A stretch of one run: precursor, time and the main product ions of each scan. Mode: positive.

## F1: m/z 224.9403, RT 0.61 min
136.000, 0.062
163.995, 0.050
164.921, 0.049
173.979, 0.080
191.990, 0.271
201.924, 0.127
201.974, 0.390
218.984, 0.095
219.985, 1.000
224.941, 0.057

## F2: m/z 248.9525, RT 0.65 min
80.948, 1.000
96.922, 0.248
128.020, 0.130
130.017, 0.078
187.123, 0.119
202.921, 0.400
220.932, 0.152
225.937, 0.335
231.114, 0.101
231.150, 0.052

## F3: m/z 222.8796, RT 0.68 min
164.921, 1.000

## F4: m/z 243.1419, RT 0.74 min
80.948, 1.000
149.096, 0.050
201.974, 0.053
210.914, 0.046
219.985, 0.152
228.924, 0.071
243.141, 0.914

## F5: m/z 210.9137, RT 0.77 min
80.948, 1.000
82.945, 0.855
84.960, 0.065
90.977, 0.040
210.914, 0.073

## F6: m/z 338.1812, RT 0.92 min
88.076, 0.336
98.060, 0.238
118.086, 0.201
130.087, 0.265
142.086, 0.188
160.097, 1.000
174.113, 0.516
306.155, 0.392
320.171, 0.448
338.186, 0.985

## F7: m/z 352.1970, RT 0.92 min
83.049, 0.121
88.076, 0.145
98.060, 0.102
100.076, 0.228
112.076, 0.104
124.076, 0.087
156.102, 0.087
160.097, 0.099
174.113, 1.000
188.128, 0.087

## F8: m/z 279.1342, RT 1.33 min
99.044, 0.078
125.060, 0.037
127.039, 0.062
143.071, 0.036
149.024, 0.224
202.108, 0.085
216.123, 0.039
261.087, 0.046
261.124, 0.157
279.136, 1.000

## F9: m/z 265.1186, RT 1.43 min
111.044, 0.040
126.055, 0.067
128.071, 0.055
170.081, 0.180
188.092, 0.148
219.114, 0.048
229.098, 0.041
247.108, 0.215
247.146, 0.042
265.120, 1.000

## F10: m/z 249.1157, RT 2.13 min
127.076, 1.000
203.119, 0.053
231.113, 0.352
231.150, 0.188

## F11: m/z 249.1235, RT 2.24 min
127.075, 1.000
203.118, 0.052
231.116, 0.310
231.153, 0.247

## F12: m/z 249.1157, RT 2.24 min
127.075, 1.000
203.118, 0.047
231.117, 0.326
231.153, 0.257

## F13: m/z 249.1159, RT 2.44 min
127.075, 0.307
203.118, 0.077
216.090, 0.066
231.113, 1.000

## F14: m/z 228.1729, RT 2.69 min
83.086, 0.044
100.112, 1.000
101.115, 0.915
210.168, 0.622

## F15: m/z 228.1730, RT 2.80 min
83.086, 0.041
100.112, 1.000
101.115, 0.920
210.168, 0.639

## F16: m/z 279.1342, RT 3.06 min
111.044, 0.059
147.092, 1.000
149.024, 0.075
163.087, 0.093
203.118, 0.084
219.064, 0.071
233.130, 0.060
247.108, 0.232
261.120, 0.154
279.130, 0.593

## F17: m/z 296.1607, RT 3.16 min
132.081, 0.030
149.096, 0.050
162.103, 0.193
165.091, 0.052
192.102, 0.059
208.133, 0.037
250.144, 0.125
278.103, 0.033
279.135, 0.045
296.158, 1.000

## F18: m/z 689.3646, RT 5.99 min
135.068, 0.049
176.107, 0.625
177.115, 0.154
206.118, 0.169
234.113, 0.029
601.348, 0.241
689.366, 1.000

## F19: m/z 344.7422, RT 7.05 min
214.159, 0.646
215.163, 0.055
229.183, 1.000
230.188, 0.155
344.742, 0.340

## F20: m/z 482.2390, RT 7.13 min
109.065, 0.494
123.081, 0.482
127.039, 0.506
184.073, 0.462
383.186, 0.494
387.182, 0.601
415.176, 0.630
429.184, 0.697
447.202, 1.000
465.218, 0.557

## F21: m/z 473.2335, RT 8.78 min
86.060, 0.046
86.097, 0.525
119.086, 0.055
128.107, 1.000
143.086, 0.055
145.101, 0.047
157.101, 0.064
159.149, 0.756
409.175, 0.271
429.244, 0.540

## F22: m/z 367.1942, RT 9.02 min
93.070, 0.590
95.086, 0.370
97.065, 0.388
105.070, 0.492
107.086, 0.550
119.086, 0.390
131.086, 0.393
133.101, 0.438
331.189, 0.362
367.193, 1.000

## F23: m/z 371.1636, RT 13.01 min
90.977, 0.032
124.087, 0.311
125.091, 0.141
248.170, 0.018
371.163, 1.000

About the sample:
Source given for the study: Ocean Environmental Samples
MS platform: Q Exactive
This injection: method: Q Exactive
Data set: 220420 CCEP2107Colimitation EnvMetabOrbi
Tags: Ocean
Accession: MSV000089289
